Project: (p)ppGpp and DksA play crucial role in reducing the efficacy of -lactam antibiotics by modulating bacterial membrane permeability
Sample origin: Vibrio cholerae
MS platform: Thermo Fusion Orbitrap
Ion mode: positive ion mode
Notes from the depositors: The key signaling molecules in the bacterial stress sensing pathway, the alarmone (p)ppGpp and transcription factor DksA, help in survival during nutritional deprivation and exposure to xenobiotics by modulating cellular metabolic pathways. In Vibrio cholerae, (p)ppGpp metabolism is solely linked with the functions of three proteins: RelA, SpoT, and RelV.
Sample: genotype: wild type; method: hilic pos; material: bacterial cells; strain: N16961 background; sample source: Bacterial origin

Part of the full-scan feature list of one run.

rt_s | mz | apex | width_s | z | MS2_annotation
52 | 603.403 | 6.6e5 | 5 | 1 |
52 | 417.126 | 3.5e5 | 5 | 1 |
52 | 533.350 | 2.6e5 | 5 | - |
52 | 513.253 | 1.7e5 | 5 | - |
54 | 504.324 | 7.9e6 | 7 | 1 |
54 | 492.324 | 1.6e6 | 7 | 1 |
54 | 545.351 | 1.5e6 | 7 | 1 |
54 | 525.253 | 7.3e5 | 7 | 1 |
54 | 487.297 | 5.2e5 | 7 | 1 |
54 | 532.355 | 5.1e5 | 7 | - |
54 | 475.297 | 5.0e5 | 7 | 1 | C28H44O4P+
54 | 678.507 | 2.8e5 | 5 | 1 | C36H73NO8P+
54 | 403.111 | 2.6e5 | 7 | - |
54 | 704.523 | 2.0e5 | 5 | 1 | C38H75NO8P+
54 | 336.311 | 1.9e5 | 9 | 1 |
54 | 416.268 | 1.7e5 | 5 | - |
54 | 343.074 | 1.1e5 | 5 | - |
56 | 460.294 | 1.6e5 | 7 | 1 |
56 | 787.490 | 9.9e4 | 9 | 1 |
58 | 764.544 | 7.2e6 | 9 | 1 | PG 34:2, C40H75O10P [M+NH4]+
58 | 575.503 | 2.1e6 | 9 | 1 |
58 | 721.502 | 1.1e6 | 9 | 1 | C38H73O10P [M+H]+
58 | 792.575 | 5.2e5 | 7 | 1 | PG 36:2, C42H79O10P [M+NH4]+
58 | 577.520 | 4.7e5 | 9 | 1 | C37H69O4+
58 | 747.517 | 4.7e5 | 7 | 1 | C40H76O10P+
58 | 785.473 | 3.8e5 | 11 | 1 |
58 | 778.559 | 2.1e5 | 9 | 1 | PG 35:2, C41H77O10P [M+NH4]+
58 | 603.535 | 1.2e5 | 7 | 1 |
58 | 752.544 | 1.0e5 | 7 | - |
59 | 738.528 | 1.3e7 | 9 | 1 | PG 32:1, C38H73O10P [M+NH4]+
59 | 549.488 | 5.0e6 | 9 | 1 | C35H65O4+
59 | 736.513 | 2.9e6 | 7 | 1 | PG 32:2, C38H71O10P [M+NH4]+
59 | 712.513 | 1.2e6 | 7 | 1 |
59 | 547.472 | 9.0e5 | 7 | 1 |
59 | 759.457 | 5.5e5 | 11 | 1 |
59 | 523.472 | 5.4e5 | 7 | 1 | C33H63O4+
59 | 710.497 | 5.3e5 | 7 | 1 | PG 30:1, C36H69O10P [M+NH4]+
59 | 521.457 | 2.2e5 | 7 | 1 | C33H61O4+
59 | 719.486 | 2.2e5 | 7 | 1 |
59 | 757.442 | 1.2e5 | 9 | 1 |
61 | 547.459 | 3.3e6 | 5 | - | C32H59N4O3+
61 | 575.490 | 1.7e6 | 5 | - | C34H63N4O3+
61 | 680.480 | 1.7e5 | 7 | 1 |
63 | 315.253 | 2.7e6 | 7 | 1 | Dibutyl sebacate, C18H34O4 [M+H]+
63 | 332.280 | 7.3e5 | 7 | - | C18H34O4 [M+NH4]+
63 | 353.209 | 3.0e5 | 7 | - |
65 | 502.316 | 4.8e6 | 7 | 1 | C29H44NO6+
65 | 352.321 | 3.3e6 | 7 | 1 |
65 | 523.245 | 1.8e6 | 7 | 1 |
65 | 485.290 | 1.3e6 | 7 | 1 |
65 | 512.504 | 1.2e6 | 7 | 1 | C32H66NO3+
65 | 392.255 | 9.6e5 | 7 | - |
65 | 408.368 | 8.6e5 | 7 | - | C22H50NO5+
65 | 354.337 | 8.1e5 | 7 | 1 | C22H44NO2+
65 | 409.281 | 7.8e5 | 9 | 1 |
65 | 540.535 | 7.4e5 | 9 | 1 |
65 | 390.277 | 6.9e5 | 5 | 1 | C22H41KNO2+
65 | 543.343 | 6.2e5 | 7 | 1 |
65 | 427.247 | 5.6e5 | 9 | 1 |
65 | 336.326 | 5.3e5 | 9 | 1 |
65 | 484.472 | 4.8e5 | 7 | 1 |
65 | 393.188 | 4.4e5 | 7 | - |
65 | 364.342 | 3.9e5 | 9 | - |
65 | 784.533 | 3.5e5 | 5 | 1 |
65 | 410.375 | 2.9e5 | 7 | - |
65 | 456.441 | 2.9e5 | 7 | - |
65 | 568.566 | 2.7e5 | 9 | 1 |
65 | 267.172 | 2.5e5 | 7 | - |
65 | 407.301 | 2.5e5 | 9 | - |
65 | 802.500 | 2.4e5 | 5 | - |
65 | 393.204 | 1.8e5 | 5 | - |
65 | 310.311 | 1.8e5 | 5 | - |
65 | 308.295 | 1.8e5 | 7 | - |
65 | 664.492 | 1.6e5 | 9 | - |
65 | 338.342 | 1.5e5 | 9 | - |
65 | 690.506 | 1.4e5 | 7 | 1 |
65 | 412.391 | 1.3e5 | 7 | - |
65 | 510.415 | 1.3e5 | 7 | - |
65 | 759.183 | 1.3e5 | 7 | - |
65 | 596.598 | 1.1e5 | 7 | - |
65 | 530.347 | 1.0e5 | 9 | - |
66 | 393.286 | 3.5e8 | 7 | 1 |
66 | 376.260 | 6.7e7 | 7 | 1 | C21H34N3O3+
66 | 768.538 | 6.0e7 | 7 | 1 |
66 | 414.215 | 1.0e7 | 11 | 1 |
66 | 789.467 | 6.0e6 | 7 | 1 |
66 | 751.511 | 5.6e6 | 7 | 1 |
66 | 434.313 | 3.5e6 | 9 | 1 | C23H40N5O3+
66 | 496.421 | 1.5e6 | 7 | 1 |
66 | 452.395 | 1.4e6 | 7 | 1 |
66 | 540.447 | 1.4e6 | 7 | 1 | C28H62NO8+
66 | 584.473 | 1.2e6 | 5 | 1 |
66 | 424.363 | 5.8e5 | 9 | 1 |
66 | 398.241 | 5.3e5 | 9 | 1 |
66 | 468.390 | 5.3e5 | 7 | 1 |
66 | 773.493 | 4.7e5 | 7 | 1 |
66 | 473.324 | 4.7e5 | 7 | - |
66 | 517.350 | 4.6e5 | 7 | - |
66 | 561.376 | 3.8e5 | 7 | - |
66 | 392.292 | 3.5e5 | 7 | - |
66 | 368.316 | 3.4e5 | 7 | 1 |
66 | 380.337 | 3.2e5 | 7 | - |
66 | 370.331 | 3.1e5 | 7 | 1 |
66 | 518.311 | 3.0e5 | 7 | 1 |
66 | 605.403 | 3.0e5 | 5 | - |
66 | 539.240 | 2.8e5 | 7 | - |
66 | 501.285 | 2.7e5 | 7 | - |
66 | 366.301 | 2.5e5 | 7 | - |
66 | 809.564 | 2.5e5 | 7 | 1 |
66 | 336.311 | 2.4e5 | 7 | - |
66 | 477.344 | 2.3e5 | 7 | - |
66 | 395.365 | 2.1e5 | 7 | - |
66 | 391.223 | 2.0e5 | 7 | - |
66 | 499.269 | 1.8e5 | 9 | - |
66 | 291.194 | 1.8e5 | 7 | - |
66 | 350.305 | 1.6e5 | 9 | 1 |
66 | 406.271 | 1.5e5 | 7 | 1 |
66 | 353.196 | 1.4e5 | 9 | - |
66 | 361.237 | 1.2e5 | 7 | - |
66 | 489.318 | 1.0e5 | 13 | - |
68 | 432.238 | 7.4e6 | 7 | 1 |
68 | 453.167 | 4.7e6 | 7 | 1 |
68 | 415.212 | 3.9e6 | 7 | 1 |
68 | 421.317 | 1.1e6 | 11 | 1 |
68 | 628.499 | 9.8e5 | 7 | 1 | C32H70NO10+
68 | 672.526 | 7.2e5 | 7 | 1 |
68 | 716.552 | 5.8e5 | 5 | - |
68 | 512.416 | 4.3e5 | 7 | - |
68 | 760.578 | 3.8e5 | 9 | 1 |
68 | 517.280 | 3.7e5 | 7 | - |
68 | 556.442 | 3.4e5 | 7 | - |
68 | 649.429 | 2.6e5 | 7 | - |
68 | 408.287 | 2.1e5 | 7 | - |
68 | 112.896 | 2.1e5 | 13 | - |
68 | 555.236 | 1.9e5 | 9 | 1 |
68 | 693.455 | 1.7e5 | 7 | - |
68 | 372.347 | 1.6e5 | 7 | - |
68 | 534.306 | 1.6e5 | 7 | - |
68 | 796.569 | 1.1e5 | 9 | 1 |
68 | 664.462 | 1.1e5 | 11 | - |
70 | 473.265 | 2.2e6 | 9 | 1 |
70 | 228.196 | 7.7e5 | 7 | 1 |
70 | 730.230 | 5.8e5 | 7 | 1 |
70 | 449.349 | 5.6e5 | 11 | 1 |
70 | 460.269 | 4.6e5 | 7 | - |
70 | 238.099 | 4.5e5 | 5 | - | C13H16ClNO [M+H]+
70 | 214.180 | 2.4e5 | 7 | - |
70 | 272.258 | 2.3e5 | 7 | - |
70 | 266.152 | 1.8e5 | 5 | - |
70 | 448.233 | 1.7e5 | 7 | - |
70 | 469.162 | 1.5e5 | 7 | - |
70 | 240.096 | 1.4e5 | 5 | - |
70 | 729.222 | 1.1e5 | 7 | - |
72 | 511.303 | 9.8e5 | 7 | 1 |
72 | 493.292 | 5.3e5 | 7 | - |
72 | 311.258 | 2.5e5 | 9 | - | C19H35O3+
72 | 313.274 | 2.4e5 | 7 | - |
72 | 513.319 | 2.1e5 | 7 | - |
72 | 447.201 | 1.5e5 | 7 | - |
72 | 229.079 | 1.3e5 | 5 | - |
72 | 339.289 | 1.1e5 | 7 | - |
74 | 485.287 | 1.6e6 | 7 | 1 | C22H46O9P+
74 | 467.277 | 1.1e6 | 7 | 1 |
74 | 483.272 | 5.3e5 | 7 | 1 | C22H43O9P [M+H]+
74 | 449.266 | 3.1e5 | 7 | - |
74 | 465.261 | 3.0e5 | 7 | 1 |
74 | 521.228 | 1.4e5 | 7 | - |
74 | 345.131 | 1.3e5 | 7 | - |
75 | 316.212 | 7.5e5 | 7 | - | C16H30NO5+
75 | 501.353 | 1.9e5 | 7 | - |
77 | 744.553 | 1.0e6 | 7 | 1 |
77 | 746.570 | 1.6e5 | 7 | - |
77 | 272.222 | 1.3e5 | 7 | - |
79 | 716.523 | 7.0e6 | 9 | 1 | PE 34:2, C39H74NO8P [M+H]+
79 | 718.538 | 2.3e6 | 9 | 1 | PE 34:1, C39H76NO8P [M+H]+
79 | 730.538 | 3.4e5 | 9 | - | PE 35:2, C40H76NO8P [M+H]+
81 | 690.507 | 1.8e7 | 7 | 1 |
81 | 688.491 | 4.0e6 | 7 | 1 |
81 | 290.269 | 3.4e6 | 5 | 1 | C16H36NO3+
81 | 664.491 | 2.3e6 | 9 | 1 | PE 30:0, C35H70NO8P [M+H]+
81 | 244.191 | 1.7e6 | 7 | 1 |
81 | 662.476 | 1.4e6 | 9 | 1 |
81 | 226.180 | 1.0e6 | 7 | - | C13H24NO2+
81 | 243.183 | 9.7e5 | 9 | 2 |
81 | 485.358 | 9.1e5 | 9 | 1 | C26H49N2O6+
81 | 282.147 | 5.2e5 | 7 | 1 |
81 | 351.249 | 1.9e5 | 5 | - |
81 | 660.460 | 1.9e5 | 7 | - |
81 | 704.523 | 1.1e5 | 9 | 1 |
81 | 704.486 | 1.0e5 | 7 | - |
81 | 302.244 | 1.0e5 | 5 | - |
83 | 304.300 | 2.1e7 | 5 | 1 | C21H38N [M]+
83 | 274.274 | 1.3e7 | 5 | 1 |
83 | 332.331 | 9.5e6 | 5 | 1 | C23H42N [M]+
83 | 454.293 | 7.6e6 | 5 | 1 | LPE 16:0, C21H44NO7P [M+H]+
83 | 302.305 | 5.7e6 | 5 | 1 |
83 | 480.309 | 5.6e6 | 5 | 1 | LPE 18:1, C23H46NO7P [M+H]+
83 | 330.337 | 5.5e6 | 5 | 1 | C20H44NO2+
83 | 452.277 | 4.9e6 | 5 | 1 | LPE 16:1, C21H42NO7P [M+H]+
83 | 358.368 | 2.4e6 | 5 | 1 | C22H48NO2+
83 | 651.567 | 1.7e6 | 7 | 1 | C39H75N2O5+
83 | 625.551 | 1.3e6 | 7 | 1 |
83 | 318.300 | 8.6e5 | 7 | 1 |
83 | 399.358 | 8.3e5 | 7 | 1 |
83 | 356.352 | 7.2e5 | 5 | 1 |
83 | 728.463 | 5.5e5 | 9 | 1 |
83 | 427.389 | 4.3e5 | 7 | 1 |
83 | 623.536 | 3.8e5 | 7 | 1 |
83 | 343.296 | 3.6e5 | 5 | - | C19H39N2O3+
83 | 346.332 | 3.4e5 | 7 | 1 |
83 | 230.175 | 3.3e5 | 9 | - |
83 | 482.324 | 3.2e5 | 5 | 1 |
83 | 374.363 | 3.1e5 | 5 | - |
83 | 212.165 | 3.1e5 | 7 | - |
83 | 306.264 | 3.0e5 | 7 | 1 |
83 | 371.327 | 2.9e5 | 5 | - |
83 | 649.551 | 2.7e5 | 7 | - |
83 | 426.261 | 2.7e5 | 5 | - |
83 | 335.254 | 2.1e5 | 5 | - |
83 | 706.502 | 2.0e5 | 7 | 1 |
83 | 521.335 | 1.8e5 | 7 | - |
83 | 268.131 | 1.6e5 | 9 | - |
83 | 494.324 | 1.5e5 | 5 | 1 |
83 | 402.394 | 1.5e5 | 5 | - |
83 | 677.583 | 1.5e5 | 7 | - |
83 | 726.447 | 1.4e5 | 9 | 1 |
83 | 597.520 | 1.3e5 | 7 | - |
83 | 636.460 | 1.2e5 | 7 | - |
83 | 476.307 | 1.2e5 | 5 | - |
83 | 564.359 | 1.2e5 | 5 | - |
83 | 650.396 | 1.1e5 | 7 | 2 |
83 | 628.383 | 1.1e5 | 7 | 2 |
83 | 520.333 | 1.1e5 | 7 | - |
83 | 288.290 | 1.0e5 | 7 | - |
83 | 432.280 | 1.0e5 | 7 | - |
83 | 413.337 | 1.0e5 | 5 | - |
83 | 672.409 | 1.0e5 | 7 | 2 |
83 | 388.254 | 1.0e5 | 7 | - |
84 | 492.249 | 3.1e5 | 7 | 1 |
84 | 490.233 | 2.1e5 | 7 | 1 |
84 | 518.264 | 2.0e5 | 7 | 1 |
84 | 190.053 | 1.4e5 | 7 | - |
84 | 288.253 | 1.1e5 | 9 | 1 |
84 | 606.369 | 9.8e4 | 7 | 2 |
88 | 227.175 | 3.4e5 | 14 | 1 | C12H23N2O2+
88 | 285.229 | 1.1e5 | 11 | 1 |
88 | 195.123 | 1.0e5 | 16 | 1 |
90 | 298.097 | 1.6e5 | 23 | - | C11H15N5O3S [M+H]+
90 | 245.186 | 1.0e5 | 16 | 1 |
91 | 136.940 | 3.7e5 | 21 | 1 |
91 | 218.211 | 1.4e5 | 9 | 1 |
93 | 123.055 | 1.1e7 | 16 | 1 | C6H7N2O+
93 | 112.896 | 5.8e5 | 21 | - |
93 | 262.758 | 1.0e5 | 18 | - |
98 | 114.893 | 1.9e5 | 21 | - |
100 | 358.368 | 3.5e5 | 11 | 1 | C22H48NO2+
100 | 356.352 | 1.2e5 | 11 | - |
102 | 330.337 | 1.2e6 | 9 | 1 | C20H44NO2+
102 | 79.021 | 5.5e5 | 16 | 1 |
105 | 302.306 | 1.7e6 | 9 | 1 |
105 | 349.055 | 1.3e5 | 11 | 1 |
105 | 192.159 | 1.3e5 | 19 | 1 | C9H22NO3+
105 | 754.926 | 1.2e5 | 9 | - |
105 | 756.923 | 9.9e4 | 9 | - |
105 | 752.928 | 9.8e4 | 9 | - |
107 | 318.300 | 2.2e5 | 11 | 1 |
109 | 274.274 | 6.0e6 | 12 | 1 |
109 | 311.099 | 1.8e6 | 23 | 1 | C12H15N4O6+
109 | 137.046 | 3.4e5 | 23 | 1 | C5H5N4O+
111 | 168.066 | 1.9e5 | 12 | 1 | C8H10NO3+
112 | 176.092 | 2.4e5 | 16 | 1 | C7H14NO4+
112 | 158.081 | 1.4e5 | 27 | 1 | C7H12NO3+
114 | 246.243 | 1.0e6 | 14 | 1 | C14H32NO2+
120 | 731.999 | 2.8e5 | 32 | - |
121 | 480.309 | 3.6e5 | 11 | 1 | LPE 18:1, C23H46NO7P [M+H]+
125 | 454.293 | 5.2e5 | 12 | 1 | LPE 16:0, C21H44NO7P [M+H]+
125 | 730.002 | 1.4e5 | 32 | - |
125 | 497.060 | 9.8e4 | 20 | 1 |
127 | 713.067 | 3.5e6 | 20 | 1 |
127 | 711.070 | 3.0e6 | 20 | 1 |
127 | 717.061 | 1.6e6 | 20 | 1 |
127 | 709.073 | 1.6e6 | 20 | 1 |
127 | 338.050 | 5.0e5 | 20 | - |
127 | 285.047 | 4.3e5 | 20 | - |
127 | 340.047 | 3.9e5 | 20 | - |
127 | 707.076 | 3.7e5 | 20 | 1 |
127 | 733.996 | 3.4e5 | 32 | - |
127 | 735.993 | 2.9e5 | 32 | - |
127 | 283.050 | 2.8e5 | 18 | - |
127 | 287.044 | 2.8e5 | 20 | - |
127 | 552.060 | 2.6e5 | 20 | - |
127 | 336.053 | 2.4e5 | 20 | - |
127 | 177.044 | 2.4e5 | 20 | - |
127 | 553.059 | 2.3e5 | 18 | - |
127 | 721.055 | 2.3e5 | 20 | 1 |
127 | 179.041 | 2.2e5 | 20 | - |
127 | 716.061 | 1.8e5 | 20 | - |
127 | 737.990 | 1.6e5 | 32 | 1 |
127 | 342.044 | 1.6e5 | 20 | - |
127 | 551.062 | 1.5e5 | 18 | - |
127 | 499.057 | 1.5e5 | 18 | 1 |
127 | 393.051 | 1.4e5 | 20 | - |
127 | 391.054 | 1.4e5 | 20 | - |
127 | 444.057 | 1.3e5 | 20 | 1 |
127 | 874.074 | 1.1e5 | 18 | 1 |
127 | 550.063 | 1.1e5 | 18 | - |
128 | 452.277 | 2.7e5 | 18 | 1 | LPE 16:1, C21H42NO7P [M+H]+
128 | 554.057 | 2.3e5 | 18 | 1 |
132 | 288.253 | 1.3e5 | 25 | 1 | C16H34NO3+
134 | 218.212 | 2.0e6 | 9 | 1 | C12H28NO2+
134 | 754.926 | 1.5e5 | 7 | - |
134 | 756.923 | 1.3e5 | 7 | - |
134 | 752.929 | 1.1e5 | 7 | - |
136 | 231.170 | 2.1e5 | 11 | 1 | C11H23N2O3+
139 | 124.039 | 9.5e6 | 9 | 1 | C6H6NO2+
139 | 114.893 | 2.1e5 | 51 | - |
139 | 260.761 | 1.0e5 | 11 | - |
141 | 112.896 | 6.1e5 | 23 | - |
141 | 360.363 | 1.4e5 | 9 | 1 |
141 | 262.758 | 1.2e5 | 11 | - |
141 | 336.691 | 1.1e5 | 11 | - |
144 | 136.062 | 1.0e6 | 18 | 1 | C5H6N5+
146 | 290.269 | 2.4e5 | 16 | 1 | C16H36NO3+
148 | 332.331 | 2.0e7 | 9 | 1 | C23H42N [M]+
148 | 306.869 | 1.3e5 | 12 | - |
148 | 410.935 | 1.0e5 | 7 | - |
150 | 426.909 | 3.0e5 | 7 | 1 |
150 | 620.882 | 1.4e5 | 7 | - |
150 | 232.936 | 1.1e5 | 7 | - |
151 | 318.316 | 1.6e5 | 9 | 1 |
153 | 137.046 | 8.4e6 | 18 | 1 |
153 | 175.002 | 3.9e6 | 18 | 1 |
153 | 215.139 | 1.6e5 | 9 | 1 | C10H19N2O3+
153 | 212.958 | 1.5e5 | 18 | 1 |
153 | 272.100 | 1.2e5 | 11 | 1 |
157 | 304.300 | 5.6e7 | 11 | 1 | C21H38N [M]+
157 | 305.714 | 1.2e5 | 9 | - |
157 | 273.084 | 1.2e5 | 16 | 1 | C10H9N8O2+
157 | 302.896 | 1.1e5 | 9 | - |
158 | 159.028 | 3.1e5 | 18 | 1 |
158 | 152.057 | 1.6e5 | 26 | 1 | C5H6N5O+
158 | 138.043 | 1.3e5 | 18 | 1 |
158 | 182.104 | 9.8e4 | 19 | - |
160 | 311.040 | 1.1e5 | 16 | 1 |
162 | 326.110 | 1.8e6 | 26 | 1 |
164 | 364.065 | 5.4e5 | 30 | 1 |
165 | 284.331 | 1.9e5 | 9 | 1 | C19H42N+
167 | 268.104 | 4.3e6 | 21 | 1 |
169 | 291.049 | 1.1e5 | 21 | 1 |
171 | 286.310 | 2.1e5 | 9 | 1 |
173 | 314.064 | 4.4e6 | 9 | 1 |
173 | 276.108 | 3.6e6 | 9 | 1 | C11H18NO7+
173 | 334.161 | 5.9e5 | 11 | 1 |
173 | 298.090 | 5.6e5 | 9 | 1 | C11H17NNaO7+
173 | 589.164 | 3.7e5 | 7 | 1 |
173 | 321.166 | 2.8e5 | 9 | 1 | C13H25N2O7+
173 | 573.190 | 2.7e5 | 7 | 1 | C22H34N2NaO14+
173 | 352.020 | 2.5e5 | 11 | 1 |
173 | 186.076 | 1.2e5 | 9 | 1 | C8H12NO4+
176 | 256.300 | 6.4e5 | 9 | 1 | C17H38N [M]+
178 | 359.229 | 1.3e5 | 7 | 1 | C16H31N4O5+
181 | 302.196 | 1.2e7 | 7 | 1 |
181 | 220.118 | 2.4e6 | 7 | 1 | pantothenic acid, C9H17NO5 [M+H]+
181 | 258.074 | 1.4e5 | 7 | - |
183 | 258.170 | 2.6e5 | 7 | 1 | C13H24NO4+
183 | 233.150 | 1.7e5 | 14 | 1 |
185 | 258.279 | 5.3e5 | 7 | 1 |
185 | 372.243 | 2.6e5 | 7 | 1 |
185 | 402.212 | 1.6e5 | 7 | 1 | C19H32NO8+
185 | 446.261 | 1.2e5 | 7 | - | C19H36N5O7+
185 | 190.107 | 1.1e5 | 7 | - | C8H16NO4+
187 | 112.051 | 4.2e6 | 16 | 1 | Cytosine, C4H5N3O [M+H]+
187 | 139.050 | 3.2e6 | 7 | 1 | Urocanic acid, C6H6N2O2 [M+H]+
187 | 223.972 | 3.5e5 | 7 | - |
187 | 229.155 | 1.1e5 | 11 | 1 |
187 | 207.998 | 1.0e5 | 7 | - |
187 | 242.284 | 9.7e4 | 7 | 1 | C16H36N+
188 | 223.094 | 1.8e6 | 14 | 1 |
188 | 150.007 | 4.0e5 | 18 | 1 |
188 | 219.134 | 1.5e5 | 11 | 1 |
190 | 230.248 | 2.1e6 | 7 | 1 |
190 | 285.083 | 1.4e5 | 7 | - |
190 | 323.039 | 9.8e4 | 7 | - |
192 | 74.097 | 2.8e5 | 250 | - |
192 | 238.228 | 1.3e5 | 7 | - | C14H28N3+
192 | 186.222 | 1.2e5 | 7 | - |
194 | 288.253 | 5.2e5 | 7 | - | C16H34NO3+
194 | 244.227 | 2.5e5 | 5 | - |
194 | 202.217 | 2.3e5 | 9 | - |
194 | 174.185 | 1.8e5 | 5 | - | C10H24NO+
194 | 130.159 | 1.3e5 | 7 | - |
196 | 221.170 | 3.5e5 | 9 | 2 |
196 | 441.332 | 1.3e5 | 11 | 1 |
201 | 227.043 | 1.5e5 | 12 | 1 |
206 | 304.300 | 1.4e5 | 7 | 1 |
208 | 171.149 | 1.2e5 | 252 | 1 | C9H19N2O+
210 | 439.330 | 2.8e5 | 9 | 1 |
210 | 102.091 | 1.4e5 | 19 | - | C5H12NO+
210 | 345.000 | 1.0e5 | 25 | - |
211 | 202.180 | 3.3e7 | 10 | 1 |
